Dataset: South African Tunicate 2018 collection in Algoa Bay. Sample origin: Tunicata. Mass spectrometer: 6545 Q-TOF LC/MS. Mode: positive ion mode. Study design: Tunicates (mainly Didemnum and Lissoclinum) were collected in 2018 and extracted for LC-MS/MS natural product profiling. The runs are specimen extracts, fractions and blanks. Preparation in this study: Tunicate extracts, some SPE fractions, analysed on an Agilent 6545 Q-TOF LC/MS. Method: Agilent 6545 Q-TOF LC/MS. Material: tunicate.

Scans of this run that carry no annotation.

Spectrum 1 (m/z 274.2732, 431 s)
274.2713 → 100
88.0748 → 24
70.0662 → 20
256.2629 → 18
230.1668 → 15
162.0376 → 15
212.2352 → 13
59.0465 → 10
106.0850 → 9
123.0796 → 8
68.0479 → 8
197.0847 → 7

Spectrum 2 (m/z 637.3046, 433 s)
581.2445 → 100
637.3076 → 82
582.2466 → 41
525.1739 → 29
208.1385 → 15
338.0256 → 9
501.7145 → 9
567.4650 → 9
73.0633 → 8
199.1198 → 7
526.1702 → 6
610.9985 → 6
621.3674 → 5
493.4059 → 5

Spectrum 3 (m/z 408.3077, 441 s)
81.0182 → 100
89.0590 → 36
94.0256 → 27
151.0950 → 25
195.1204 → 22
221.1728 → 20
206.1509 → 17
150.0871 → 17
178.1193 → 15
95.0330 → 15
133.0845 → 14
136.0712 → 11
220.1655 → 10
251.1804 → 9

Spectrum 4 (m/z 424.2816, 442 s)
75.0331 → 100
240.1736 → 64
242.1910 → 55
213.1474 → 28

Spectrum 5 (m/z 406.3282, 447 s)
360.3218 → 100
406.3250 → 80
361.3250 → 47
89.0575 → 43
195.1219 → 28
81.0183 → 16
222.1504 → 15
94.0263 → 15
133.0841 → 9
134.0883 → 8
121.0268 → 7
250.1180 → 6

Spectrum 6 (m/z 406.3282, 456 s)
107.0049 → 100
58.0654 → 66
74.0946 → 58
364.2935 → 38
57.0687 → 37
224.1189 → 28
310.2449 → 24
222.9680 → 4

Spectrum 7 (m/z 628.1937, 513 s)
355.0686 → 100
223.0628 → 82
371.1008 → 75
372.1014 → 44
356.0698 → 39
357.0685 → 32
297.0812 → 22
373.0999 → 19
429.0889 → 16
341.0164 → 14
224.0627 → 12
281.0520 → 12
431.0838 → 12
266.9978 → 11

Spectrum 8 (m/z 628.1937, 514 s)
355.0695 → 100
371.1002 → 79
356.0713 → 43
223.0631 → 35
373.0996 → 24
281.0506 → 24
372.1021 → 23
73.0461 → 20
429.0873 → 19
445.1201 → 18
341.0176 → 17
224.0642 → 13
357.0670 → 13
207.0295 → 10

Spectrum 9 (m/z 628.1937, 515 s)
73.0465 → 100
266.9981 → 45
355.0696 → 27
281.0486 → 24
207.0308 → 23
267.9988 → 17
89.0600 → 17
223.0621 → 17
133.0853 → 13
208.0334 → 10
149.0419 → 10
356.0714 → 9
283.0461 → 8
282.0505 → 6

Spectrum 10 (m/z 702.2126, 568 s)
73.0465 → 100
266.9978 → 53
341.0168 → 43
281.0505 → 43
355.0700 → 42
223.0629 → 29
342.0192 → 22
147.0659 → 21
207.0315 → 21
357.0676 → 18
343.0140 → 17
268.9990 → 14
356.0683 → 13
282.0508 → 13

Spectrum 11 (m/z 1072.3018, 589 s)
371.0988 → 100
355.0680 → 49
445.1169 → 33
372.0998 → 26
446.1196 → 24
429.0894 → 24
519.1320 → 21
281.0486 → 20
505.1034 → 18
447.1217 → 15
356.0694 → 12
504.1073 → 11
223.0662 → 11
724.4877 → 10

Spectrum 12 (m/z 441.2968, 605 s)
441.2937 → 100
256.2331 → 20
189.0178 → 16
90.0629 → 11
165.0897 → 10
369.1886 → 8
178.1569 → 8
73.0476 → 6
387.9653 → 2

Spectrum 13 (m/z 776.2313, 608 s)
371.0990 → 100
355.0686 → 70
445.1199 → 61
297.0818 → 59
372.1033 → 53
373.0977 → 49
281.0521 → 48
446.1185 → 37
503.1034 → 35
429.0857 → 34
430.0911 → 29
341.0186 → 28
298.0778 → 21
223.0633 → 19

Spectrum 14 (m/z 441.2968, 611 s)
441.2933 → 100
315.1554 → 34
73.0457 → 29
402.3695 → 18
185.1154 → 9
324.3262 → 6
280.1360 → 2

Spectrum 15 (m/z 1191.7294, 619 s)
1191.7439 → 100
399.2139 → 6
1055.7247 → 3

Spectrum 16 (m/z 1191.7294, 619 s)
1191.7324 → 100
105.0711 → 30
189.1612 → 20
1145.7318 → 9
1101.7422 → 7
936.6876 → 7
819.4783 → 3
105.1071 → 2

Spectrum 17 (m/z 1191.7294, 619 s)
197.0779 → 100
79.0154 → 80
627.5223 → 73
807.4979 → 68
1191.7380 → 59
323.1007 → 54
1101.7310 → 49
730.4969 → 48
805.5088 → 37
1102.7535 → 35
868.4648 → 30
728.4788 → 28
223.0809 → 27
1148.7382 → 26

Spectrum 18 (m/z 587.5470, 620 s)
587.5462 → 100
109.0995 → 51
71.0855 → 37
394.3173 → 34
81.0712 → 24
290.2127 → 23
119.0879 → 18
225.1839 → 11

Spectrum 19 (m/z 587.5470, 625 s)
137.0406 → 100
57.0688 → 79
193.0154 → 71
89.0588 → 68
119.0842 → 45

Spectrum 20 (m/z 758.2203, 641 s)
73.0463 → 100
147.0643 → 85
341.0155 → 76
221.0833 → 66
281.0502 → 62
415.0378 → 26
207.0307 → 26
282.0478 → 26
355.0680 → 23
342.0142 → 18
343.0132 → 18
416.0347 → 17
266.9966 → 16
223.0825 → 13

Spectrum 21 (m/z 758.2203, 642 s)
281.0496 → 100
147.0647 → 83
341.0169 → 52
73.0468 → 42
221.0848 → 32
207.0328 → 22
266.9983 → 20
282.0483 → 20
415.0366 → 18
283.0491 → 17
343.0145 → 15
355.0699 → 13
356.0669 → 11
148.0661 → 11

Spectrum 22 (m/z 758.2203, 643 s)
281.0495 → 100
429.0877 → 68
503.1093 → 55
758.2193 → 47
355.0695 → 39
504.1104 → 33
221.0840 → 31
283.0479 → 27
505.1047 → 25
415.0370 → 24
430.0899 → 23
282.0500 → 17
431.0853 → 14
357.0609 → 13

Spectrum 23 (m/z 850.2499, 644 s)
371.1010 → 100
355.0701 → 80
445.1191 → 56
372.1009 → 45
356.0695 → 44
429.0885 → 41
373.0989 → 25
447.1204 → 23
446.1207 → 21
297.0858 → 18
223.0619 → 15
357.0668 → 15
503.1034 → 15
341.0182 → 14

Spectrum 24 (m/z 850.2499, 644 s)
355.0682 → 100
73.0460 → 75
266.9974 → 52
341.0168 → 49
281.0504 → 41
356.0701 → 41
357.0657 → 27
147.0636 → 23
267.9976 → 23
342.0162 → 18
429.0860 → 17
221.0835 → 15
223.0619 → 13
282.0490 → 10

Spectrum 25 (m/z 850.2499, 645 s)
371.0999 → 100
355.0697 → 78
372.1008 → 59
445.1202 → 34
373.0986 → 29
297.0821 → 29
447.1172 → 28
429.0889 → 27
446.1229 → 27
281.0502 → 24
430.0848 → 21
356.0716 → 20
223.0644 → 14
357.0659 → 14

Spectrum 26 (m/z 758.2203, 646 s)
281.0505 → 100
758.2198 → 43
429.0866 → 43
503.1068 → 40
221.0835 → 31
282.0513 → 30
355.0699 → 22
504.1057 → 21
341.0189 → 15
283.0480 → 13
147.0654 → 12
505.1057 → 11
431.0875 → 11
415.0346 → 10

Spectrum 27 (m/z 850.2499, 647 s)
371.0998 → 100
355.0715 → 57
281.0490 → 56
445.1200 → 46
429.0865 → 46
372.1059 → 45
373.0996 → 40
356.0716 → 28
503.1033 → 25
446.1214 → 24
223.0626 → 23
149.0436 → 17
282.0450 → 16
447.1187 → 13

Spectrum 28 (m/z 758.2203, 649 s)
281.0511 → 100
429.0866 → 54
503.1074 → 50
758.2190 → 38
430.0877 → 30
504.1070 → 29
282.0516 → 28
505.1046 → 25
355.0693 → 19
221.0844 → 17
147.0645 → 16
283.0491 → 14
341.0162 → 14
415.0363 → 13

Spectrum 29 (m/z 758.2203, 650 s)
281.0499 → 100
503.1066 → 53
429.0881 → 51
504.1056 → 48
758.2203 → 44
282.0517 → 40
221.0826 → 34
355.0690 → 27
505.1051 → 25
430.0904 → 21
431.0840 → 17
283.0476 → 16
73.0466 → 14
415.0337 → 14

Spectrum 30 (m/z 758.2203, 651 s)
281.0502 → 100
147.0644 → 96
73.0464 → 86
341.0172 → 53
221.0829 → 50
207.0313 → 38
282.0519 → 35
415.0359 → 32
342.0174 → 31
355.0682 → 25
326.9650 → 25
266.9976 → 24
222.0852 → 21
148.0641 → 18

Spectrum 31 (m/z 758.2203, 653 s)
281.0502 → 100
73.0464 → 64
147.0645 → 52
341.0164 → 42
282.0519 → 32
221.0832 → 27
355.0690 → 27
207.0305 → 26
342.0171 → 26
415.0345 → 22
148.0678 → 20
327.9611 → 15
343.0163 → 14
222.0864 → 13

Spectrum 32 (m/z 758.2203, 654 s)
281.0497 → 100
429.0859 → 38
431.0843 → 29
355.0669 → 28
758.2208 → 26
504.1066 → 26
505.1046 → 23
415.0350 → 23
282.0509 → 22
221.0833 → 21
503.1056 → 18
356.0711 → 17
341.0161 → 13
430.0908 → 12

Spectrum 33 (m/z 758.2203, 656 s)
281.0490 → 100
341.0170 → 83
147.0651 → 82
73.0464 → 61
207.0296 → 34
282.0500 → 29
327.9611 → 26
266.9963 → 24
209.0282 → 24
342.0177 → 18
123.1157 → 16
223.0585 → 16
355.0662 → 15
415.0341 → 14

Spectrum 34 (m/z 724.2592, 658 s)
135.0608 → 100
197.0762 → 48
345.1132 → 29
193.0487 → 29
271.0947 → 25
346.1149 → 19
136.0670 → 15
266.9987 → 13
283.0972 → 13
107.0299 → 12
267.0663 → 11
467.0950 → 11
209.0828 → 10
331.0068 → 9

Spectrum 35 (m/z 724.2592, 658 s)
135.0616 → 100
193.0493 → 67
197.0777 → 53
267.0675 → 24
198.0821 → 17
194.0499 → 15
119.0312 → 13
267.9963 → 13
157.1019 → 12
136.0632 → 12
148.0627 → 12
209.0789 → 11
81.0151 → 11
266.9985 → 10

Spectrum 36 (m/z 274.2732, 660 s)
274.2720 → 100
70.0650 → 14
260.1272 → 11
88.0750 → 11

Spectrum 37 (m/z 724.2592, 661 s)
135.0607 → 100
197.0765 → 57
136.0651 → 45
345.1134 → 39
267.0668 → 37
271.0945 → 28
253.0195 → 27
71.0846 → 26
328.0323 → 18
313.0505 → 17
209.0927 → 15
193.0467 → 14
95.0840 → 14
343.0722 → 14

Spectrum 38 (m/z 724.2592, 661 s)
193.0485 → 100
135.0612 → 66
136.0621 → 56
197.0772 → 42
267.0645 → 29
68.0572 → 26
251.0316 → 23
312.2643 → 19
285.0945 → 19
109.0472 → 17
271.0907 → 16
311.2927 → 14
537.4308 → 13
137.0575 → 10

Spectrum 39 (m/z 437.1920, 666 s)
314.1866 → 100
99.0448 → 61
186.1287 → 50
70.0637 → 35

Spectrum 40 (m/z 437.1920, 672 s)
437.1898 → 100
133.0844 → 57
239.1467 → 25
151.0964 → 11
240.1456 → 7
285.2168 → 5

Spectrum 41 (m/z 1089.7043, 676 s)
1089.7102 → 100
1043.6829 → 21
468.9845 → 14
539.3363 → 8
1037.7709 → 5
997.7086 → 2

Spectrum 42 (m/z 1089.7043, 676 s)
704.4748 → 100
1089.6925 → 97
277.2106 → 86
743.4511 → 82
705.4846 → 64
1043.6868 → 58
109.0991 → 50
1030.8043 → 46
1045.6892 → 45
703.4701 → 38
831.5930 → 36
1044.7053 → 35
363.1479 → 35
788.4717 → 34

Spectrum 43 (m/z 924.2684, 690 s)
355.0686 → 100
281.0496 → 47
73.0461 → 44
356.0695 → 43
223.0621 → 38
341.0168 → 36
342.0152 → 28
357.0684 → 25
343.0165 → 25
429.0893 → 24
147.0642 → 21
266.9981 → 21
431.0815 → 14
371.1015 → 14

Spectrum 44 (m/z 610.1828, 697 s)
355.0682 → 100
356.0664 → 54
357.0685 → 35
73.0466 → 32
221.0831 → 27
281.0505 → 26
266.9970 → 15
222.0820 → 11
358.0690 → 10
415.0304 → 9
149.0593 → 8
610.1813 → 8
371.0978 → 7
282.0554 → 7

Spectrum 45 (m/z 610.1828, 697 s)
73.0465 → 100
266.9977 → 52
281.0491 → 36
221.0844 → 26
355.0678 → 24
147.0656 → 20
222.0824 → 16
282.0513 → 12
400.9846 → 10
74.0493 → 9
268.0003 → 8
283.0500 → 7
356.0681 → 7
402.9792 → 7

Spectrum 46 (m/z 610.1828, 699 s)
73.0463 → 100
266.9978 → 49
281.0494 → 23
147.0655 → 20
221.0839 → 19
400.9810 → 11
355.0689 → 11
267.9972 → 8
207.0336 → 7
74.0470 → 7
268.9956 → 5
282.0514 → 5
326.9632 → 4
223.0798 → 4

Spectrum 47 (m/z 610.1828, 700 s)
355.0700 → 100
356.0713 → 52
221.0836 → 48
357.0681 → 28
281.0501 → 22
147.0643 → 15
73.0468 → 12
358.0660 → 11
266.9970 → 9
282.0475 → 9
371.0992 → 8
610.1836 → 7
326.9608 → 6
415.0372 → 6

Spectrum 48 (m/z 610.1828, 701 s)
355.0696 → 100
221.0827 → 40
281.0501 → 39
357.0653 → 28
356.0707 → 23
415.0354 → 13
489.0555 → 12
143.1055 → 11
73.0456 → 11
416.0354 → 9
147.0630 → 8
282.0513 → 8
577.5491 → 7
415.2468 → 6

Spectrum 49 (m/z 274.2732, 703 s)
274.2692 → 100
212.2353 → 50
177.1274 → 19

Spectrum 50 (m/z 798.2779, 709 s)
197.0771 → 100
345.1115 → 97
269.0453 → 88
283.0981 → 72
135.0611 → 68
419.1334 → 38
420.1365 → 36
421.1266 → 33
284.0946 → 32
331.0631 → 28
663.3289 → 26
491.1007 → 25
355.0677 → 19
270.0481 → 17

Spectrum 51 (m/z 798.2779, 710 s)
135.0616 → 100
197.0778 → 33
283.1004 → 17
269.0452 → 16
345.1142 → 16
343.0128 → 14
663.3338 → 11
207.0288 → 10
267.0689 → 9
209.0782 → 9
192.9777 → 8
221.0827 → 8
346.1093 → 8
267.9970 → 7

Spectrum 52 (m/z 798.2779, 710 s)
135.0613 → 100
197.0769 → 46
198.0782 → 25
73.0463 → 22
193.0483 → 10
194.0479 → 9
207.0297 → 9
136.0630 → 9
267.0700 → 8
137.0553 → 8
209.0818 → 8
268.9937 → 8
109.0990 → 5
106.0181 → 5

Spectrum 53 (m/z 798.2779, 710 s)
197.0775 → 100
135.0602 → 59
283.1005 → 56
345.1145 → 49
420.1348 → 36
492.1040 → 31
198.0770 → 24
271.0944 → 24
357.1201 → 22
663.3326 → 22
342.0147 → 21
421.1362 → 21
347.1178 → 18
419.1377 → 15

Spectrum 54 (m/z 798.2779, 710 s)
135.0606 → 100
197.0763 → 63
269.0479 → 36
345.1157 → 33
283.0984 → 32
198.0774 → 30
199.0768 → 19
341.0181 → 18
207.0314 → 16
267.0681 → 16
99.0794 → 12
136.0665 → 12
663.3303 → 10
237.1382 → 10

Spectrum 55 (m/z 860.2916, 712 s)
135.0613 → 100
197.0770 → 53
198.0771 → 40
93.0675 → 18
267.0674 → 17
269.0633 → 16
283.1021 → 14
207.0317 → 11
193.0526 → 10
346.1147 → 9
255.0058 → 9
324.9835 → 7
195.0648 → 6
209.0780 → 6

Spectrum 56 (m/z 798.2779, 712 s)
135.0615 → 100
197.0760 → 72
283.0969 → 33
267.0680 → 26
269.0463 → 19
209.0792 → 14
195.0457 → 11
259.0554 → 10
401.3353 → 10
207.0273 → 10
270.0529 → 10
125.0954 → 10
742.5828 → 9
554.3155 → 9

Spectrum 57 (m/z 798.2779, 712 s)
135.0614 → 100
267.0647 → 34
197.0762 → 28
209.0884 → 28
269.0615 → 28
137.0576 → 23
136.0672 → 21
224.0801 → 21
249.0533 → 17
543.3952 → 16
193.0473 → 14
199.0812 → 14
248.9871 → 13
663.3201 → 12

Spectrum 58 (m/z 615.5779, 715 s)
70.0718 → 100
396.3555 → 89
73.0633 → 72
55.0530 → 52
374.2888 → 49
499.3588 → 30
219.2105 → 28
443.1470 → 28
189.1255 → 27
291.1750 → 20
256.1996 → 20
69.0710 → 19

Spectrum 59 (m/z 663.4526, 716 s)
495.2640 → 100
439.2011 → 69
496.2664 → 54
383.1364 → 22
57.0693 → 21
552.3307 → 13
440.2039 → 13
327.0785 → 12
497.2747 → 10
95.0838 → 9
252.0511 → 8
551.3288 → 7
329.0810 → 6
255.1370 → 4

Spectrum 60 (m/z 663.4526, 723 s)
495.2652 → 100
496.2684 → 47
57.0697 → 44
439.2034 → 41
440.2054 → 38
552.3286 → 16
551.3310 → 15
383.1400 → 14
327.0753 → 10
384.1435 → 8
497.2670 → 6
441.2077 → 5
88.0748 → 5
74.0979 → 4

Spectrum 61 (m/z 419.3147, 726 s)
149.0226 → 100
57.0692 → 49
71.0843 → 13
150.0233 → 11
255.0161 → 7
277.2276 → 7
162.0514 → 5
89.0592 → 4

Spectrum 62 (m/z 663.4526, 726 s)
495.2643 → 100
439.2032 → 40
496.2639 → 37
383.1419 → 27
440.2037 → 25
552.3282 → 23
57.0697 → 18
384.1427 → 15
221.0959 → 14
497.2716 → 10
620.9445 → 8
358.2904 → 7
528.4008 → 5
607.4039 → 5

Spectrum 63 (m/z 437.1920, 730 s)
437.1890 → 100
89.0594 → 56
239.1471 → 48
58.0721 → 37
83.0843 → 24
305.1184 → 15
177.1104 → 15
365.8098 → 11
151.0932 → 7
262.9423 → 4

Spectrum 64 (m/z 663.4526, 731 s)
496.2676 → 100
495.2624 → 99
439.2013 → 51
327.0782 → 42
311.2936 → 34
57.0696 → 24
383.1451 → 18
212.2045 → 17
497.2704 → 14
551.3221 → 12
328.0797 → 12
93.0681 → 11
309.2728 → 9
543.3910 → 8

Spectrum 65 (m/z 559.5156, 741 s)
559.5133 → 100
123.0787 → 17
513.5366 → 5

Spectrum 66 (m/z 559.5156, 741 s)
81.0687 → 100
559.5224 → 85
57.0686 → 78
57.0344 → 77
67.0545 → 70
187.1131 → 67
123.1145 → 59
501.3822 → 27

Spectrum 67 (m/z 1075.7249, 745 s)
1075.7285 → 100
595.4823 → 25
283.0437 → 11
258.2559 → 4

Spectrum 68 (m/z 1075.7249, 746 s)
1075.7192 → 100
281.0438 → 42
893.7146 → 32
704.3799 → 28
940.7243 → 20
577.5038 → 18
618.1169 → 17
985.7578 → 9
895.7222 → 5
464.3078 → 2

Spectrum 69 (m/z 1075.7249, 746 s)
85.0630 → 100
409.2148 → 92
940.7232 → 80
1075.7162 → 72
939.6973 → 59
986.7164 → 57
781.4136 → 50
1030.7131 → 43
983.7111 → 42
955.7119 → 38
833.5967 → 33
689.5204 → 27
729.4918 → 26
1005.5272 → 21

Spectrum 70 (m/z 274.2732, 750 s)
85.1001 → 100
71.0837 → 89
149.0210 → 74
215.1159 → 69
230.2444 → 55
212.2336 → 53
256.2608 → 33
213.2334 → 26

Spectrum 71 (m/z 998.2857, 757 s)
355.0691 → 100
341.0161 → 41
429.0882 → 40
356.0679 → 27
266.9976 → 18
281.0490 → 17
371.0999 → 17
343.0169 → 16
357.0679 → 15
207.0295 → 14
372.1004 → 13
73.0467 → 13
223.0604 → 11
358.0661 → 10

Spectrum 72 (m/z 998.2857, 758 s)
371.0998 → 100
429.0876 → 43
355.0671 → 41
445.1191 → 33
372.1018 → 33
503.1056 → 32
281.0505 → 28
504.1038 → 22
431.0831 → 18
221.0834 → 16
446.1241 → 15
223.0621 → 12
520.1354 → 12
998.2739 → 12

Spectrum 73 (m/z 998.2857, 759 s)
371.0986 → 100
355.0687 → 44
445.1186 → 44
372.1004 → 35
429.0876 → 30
503.1026 → 22
356.0693 → 20
430.0893 → 20
281.0500 → 19
223.0619 → 18
373.0980 → 17
446.1179 → 16
519.1399 → 15
964.2448 → 10

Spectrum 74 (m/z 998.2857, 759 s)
73.0465 → 100
281.0502 → 51
266.9981 → 41
341.0180 → 33
355.0696 → 28
147.0647 → 22
207.0311 → 21
356.0676 → 13
267.9966 → 12
342.0181 → 12
282.0507 → 12
223.0629 → 9
357.0649 → 7
283.0479 → 6

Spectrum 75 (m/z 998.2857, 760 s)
371.0999 → 100
445.1191 → 68
446.1218 → 39
355.0699 → 37
429.0888 → 34
281.0491 → 33
430.0904 → 29
372.0983 → 26
505.1032 → 25
504.1049 → 23
221.0840 → 19
503.1099 → 15
282.0516 → 15
373.0954 → 15

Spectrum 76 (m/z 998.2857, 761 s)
355.0699 → 100
73.0459 → 78
281.0500 → 50
356.0702 → 49
429.0853 → 49
223.0614 → 44
341.0150 → 44
371.1010 → 32
266.9981 → 29
430.0906 → 24
343.0136 → 23
431.0809 → 19
503.1034 → 16
205.0130 → 16

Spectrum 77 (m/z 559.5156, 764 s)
339.1918 → 100
109.0983 → 84
559.5111 → 73
81.0695 → 72
403.3318 → 64
313.2869 → 64
192.1815 → 56
133.0830 → 37
151.1441 → 17

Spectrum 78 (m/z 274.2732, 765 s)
274.2707 → 100
88.0757 → 63
57.0691 → 62
58.0650 → 50
71.0857 → 33
121.0281 → 25
230.2499 → 18

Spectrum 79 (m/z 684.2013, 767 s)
73.0463 → 100
341.0162 → 82
147.0641 → 64
221.0833 → 51
342.0161 → 36
281.0484 → 26
222.0858 → 25
355.0681 → 22
356.0697 → 20
357.0632 → 20
207.0310 → 19
74.0464 → 16
282.0522 → 15
344.0102 → 13

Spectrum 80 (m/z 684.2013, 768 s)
73.0464 → 100
341.0168 → 99
221.0842 → 62
147.0637 → 50
207.0317 → 39
342.0159 → 27
266.9978 → 25
343.0138 → 21
281.0498 → 21
208.0307 → 20
355.0702 → 12
400.9835 → 12
283.0483 → 12
282.0522 → 11

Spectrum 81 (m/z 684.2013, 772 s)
429.0867 → 100
355.0678 → 54
430.0863 → 36
281.0496 → 35
431.0836 → 35
222.0823 → 26
341.0167 → 25
221.0832 → 20
309.2863 → 15
75.0260 → 15
148.0675 → 14
55.0191 → 14
297.1013 → 12
684.1950 → 12

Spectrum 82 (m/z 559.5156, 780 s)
559.5131 → 100
278.3475 → 15
177.0727 → 11
283.2895 → 10
326.7587 → 7
278.2780 → 6
227.2018 → 6

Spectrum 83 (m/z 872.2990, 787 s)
197.0770 → 100
281.0516 → 63
283.0969 → 42
420.1319 → 39
284.0993 → 38
135.0618 → 30
419.1299 → 30
701.5339 → 29
344.0617 → 28
345.1129 → 21
282.0497 → 21
431.1371 → 20
631.3420 → 16
270.0483 → 16

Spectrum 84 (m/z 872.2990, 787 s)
197.0780 → 100
209.0787 → 91
135.0606 → 66
345.1139 → 62
283.1000 → 41
136.0636 → 37
271.0992 → 35
342.0134 → 31
193.0484 → 29
129.9863 → 24
347.1583 → 23
282.0464 → 22
207.0337 → 20
153.0861 → 19

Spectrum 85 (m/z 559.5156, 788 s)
559.5131 → 100
301.2708 → 6
255.2308 → 1

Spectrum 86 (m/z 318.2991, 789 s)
318.2968 → 100
256.2608 → 35
89.0573 → 11

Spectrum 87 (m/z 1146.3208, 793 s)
355.0693 → 100
341.0169 → 67
371.1001 → 62
429.0903 → 39
281.0487 → 36
357.0645 → 30
430.0901 → 30
356.0678 → 29
73.0458 → 20
445.1189 → 16
373.0949 → 16
372.1068 → 14
342.0216 → 10
431.0904 → 9

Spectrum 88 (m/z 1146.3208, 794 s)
355.0685 → 100
429.0868 → 69
281.0492 → 63
356.0701 → 58
341.0154 → 50
221.0827 → 45
371.0982 → 34
445.1172 → 31
73.0464 → 27
223.0631 → 22
430.0899 → 18
373.0999 → 18
357.0676 → 15
295.1022 → 13

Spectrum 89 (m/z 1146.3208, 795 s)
355.0679 → 100
445.1182 → 65
371.0974 → 61
372.0991 → 50
430.0869 → 43
373.1008 → 33
446.1209 → 33
429.0865 → 29
447.1224 → 28
281.0494 → 25
1146.3208 → 22
223.0614 → 19
221.0805 → 19
505.1027 → 18

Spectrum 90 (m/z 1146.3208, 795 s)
355.0700 → 100
429.0854 → 55
371.1028 → 46
341.0180 → 33
357.0690 → 27
221.0833 → 16
73.0457 → 15
281.0487 → 15
430.0877 → 15
356.0698 → 13
445.1199 → 12
266.9995 → 12
207.0290 → 12
325.2491 → 9

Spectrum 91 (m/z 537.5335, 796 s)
299.3043 → 100
282.2767 → 92
537.5296 → 74
281.2938 → 66
87.0443 → 56
133.0853 → 54
381.3352 → 48
283.2795 → 44
300.3073 → 32
86.1029 → 30
495.3059 → 23
283.2601 → 23
285.2704 → 19
519.5334 → 11
